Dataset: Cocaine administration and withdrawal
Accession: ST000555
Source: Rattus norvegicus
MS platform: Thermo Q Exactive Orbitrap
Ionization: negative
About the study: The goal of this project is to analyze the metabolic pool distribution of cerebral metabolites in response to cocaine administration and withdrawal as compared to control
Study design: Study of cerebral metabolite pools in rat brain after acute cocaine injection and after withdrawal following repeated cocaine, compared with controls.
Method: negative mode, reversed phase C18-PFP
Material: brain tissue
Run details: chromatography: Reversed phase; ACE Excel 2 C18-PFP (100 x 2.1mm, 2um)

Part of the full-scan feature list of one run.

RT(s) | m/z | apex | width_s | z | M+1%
372 | 788.3 | 8.2e3 | 10 | - | -
372 | 503.5 | 6.6e3 | 3 | - | -
372 | 411.3 | 5.6e3 | 4 | - | -
372 | 911.7 | 2.6e4 | 6 | - | -
372 | 976.4 | 1.2e4 | 9 | - | -
372 | 882.9 | 1.1e4 | 2 | - | -
372 | 787.7 | 7.8e3 | 6 | - | -
372 | 836.6 | 6.9e3 | 5 | - | -
372 | 780.8 | 6.8e3 | 3 | - | -
372 | 428.9 | 5.7e3 | 2 | - | -
373 | 883.8 | 3.9e4 | 4 | - | -
373 | 847.3 | 2.6e4 | 6 | 1 | 43
373 | 821.6 | 2.3e4 | 5 | 1 | 43
373 | 904.2 | 2.1e4 | 4 | - | -
373 | 916.0 | 2.0e4 | 5 | - | -
373 | 933.5 | 1.3e4 | 10 | - | -
373 | 673.7 | 1.1e4 | 6 | - | -
373 | 322.3 | 8.2e3 | 6 | - | -
373 | 679.7 | 6.2e3 | 4 | - | -
373 | 566.7 | 6.2e3 | 3 | - | -
373 | 638.3 | 5.9e3 | 3 | - | -
373 | 897.3 | 2.7e4 | 3 | - | -
373 | 720.6 | 2.3e4 | 6 | - | -
373 | 328.7 | 2.2e4 | 2 | - | -
373 | 372.8 | 1.9e4 | 4 | - | -
373 | 886.1 | 1.8e4 | 3 | - | -
373 | 864.8 | 1.5e4 | 6 | - | -
373 | 752.5 | 1.4e4 | 2 | - | -
373 | 670.4 | 1.0e4 | 10 | - | -
373 | 881.1 | 9.2e3 | 3 | - | -
373 | 941.4 | 8.2e3 | 6 | 1 | 50
373 | 818.2 | 7.9e3 | 3 | - | -
373 | 751.7 | 6.5e3 | 5 | - | -
373 | 971.3 | 5.5e3 | 5 | - | -
373 | 352.3 | 5.4e3 | 2 | - | -
374 | 833.4 | 4.0e4 | 8 | - | -
374 | 830.3 | 2.5e4 | 8 | - | -
374 | 861.5 | 1.6e4 | 3 | 1 | 69
374 | 709.5 | 1.5e4 | 12 | - | -
374 | 373.2 | 1.4e4 | 3 | 1 | 25
374 | 912.8 | 1.3e4 | 7 | - | -
374 | 713.6 | 1.2e4 | 4 | - | -
374 | 953.0 | 1.1e4 | 5 | - | -
374 | 910.6 | 1.1e4 | 4 | - | -
374 | 839.9 | 1.1e4 | 7 | - | -
374 | 966.6 | 1.0e4 | 5 | - | -
374 | 855.4 | 1.0e4 | 7 | - | -
374 | 835.2 | 9.8e3 | 4 | - | -
374 | 836.2 | 9.3e3 | 6 | - | -
374 | 353.2 | 8.1e3 | 1 | - | -
374 | 808.9 | 7.9e3 | 5 | - | -
374 | 629.4 | 7.8e3 | 7 | - | -
374 | 773.1 | 7.4e3 | 3 | - | -
374 | 898.0 | 2.4e4 | 5 | 1 | 74
374 | 287.3 | 2.1e4 | 2 | - | -
374 | 953.9 | 2.0e4 | 1 | 1 | 44
374 | 935.1 | 1.5e4 | 3 | - | -
374 | 877.3 | 1.4e4 | 4 | - | -
374 | 662.8 | 1.2e4 | 3 | - | -
374 | 917.1 | 1.2e4 | 4 | 1 | 54
374 | 749.0 | 1.2e4 | 3 | - | -
374 | 977.8 | 1.0e4 | 4 | - | -
374 | 770.4 | 1.0e4 | 2 | - | -
374 | 763.8 | 9.2e3 | 11 | - | -
374 | 976.8 | 7.4e3 | 6 | - | -
374 | 724.5 | 7.2e3 | 5 | - | -
374 | 994.1 | 5.3e3 | 3 | - | -
375 | 339.4 | 4.1e4 | 2 | 1 | 33
375 | 896.7 | 3.6e4 | 7 | - | -
375 | 896.1 | 2.4e4 | 3 | - | -
375 | 918.7 | 2.3e4 | 6 | 1 | 53
375 | 937.5 | 1.7e4 | 4 | 1 | 48
375 | 939.2 | 1.6e4 | 2 | - | -
375 | 934.0 | 1.4e4 | 4 | - | -
375 | 975.4 | 1.2e4 | 6 | - | -
375 | 930.9 | 1.1e4 | 5 | - | -
375 | 961.9 | 1.0e4 | 3 | 1 | 81
375 | 906.6 | 8.0e3 | 3 | - | -
375 | 879.1 | 1.4e4 | 3 | 1 | 54
375 | 913.2 | 1.3e4 | 3 | - | -
375 | 957.1 | 1.1e4 | 3 | 1 | 82
375 | 967.5 | 1.0e4 | 3 | 1 | 61
375 | 997.1 | 9.7e3 | 3 | 1 | 49
375 | 837.6 | 9.5e3 | 2 | 1 | 35
375 | 962.4 | 9.2e3 | 4 | - | -
375 | 466.5 | 8.9e3 | 2 | 1 | 46
375 | 964.9 | 8.6e3 | 5 | - | -
375 | 973.7 | 8.4e3 | 5 | 1 | 78
375 | 947.6 | 8.4e3 | 3 | - | -
375 | 993.5 | 7.8e3 | 2 | - | -
375 | 951.9 | 7.2e3 | 5 | - | -
375 | 984.2 | 7.2e3 | 6 | - | -
375 | 992.6 | 7.2e3 | 4 | - | -
375 | 682.4 | 6.9e3 | 6 | - | -
375 | 981.9 | 6.6e3 | 4 | - | -
375 | 948.2 | 5.6e3 | 8 | - | -
376 | 334.8 | 2.2e4 | 4 | - | -
376 | 250.8 | 1.5e4 | 6 | - | -
376 | 506.8 | 1.5e4 | 4 | - | -
376 | 286.8 | 1.2e4 | 5 | - | -
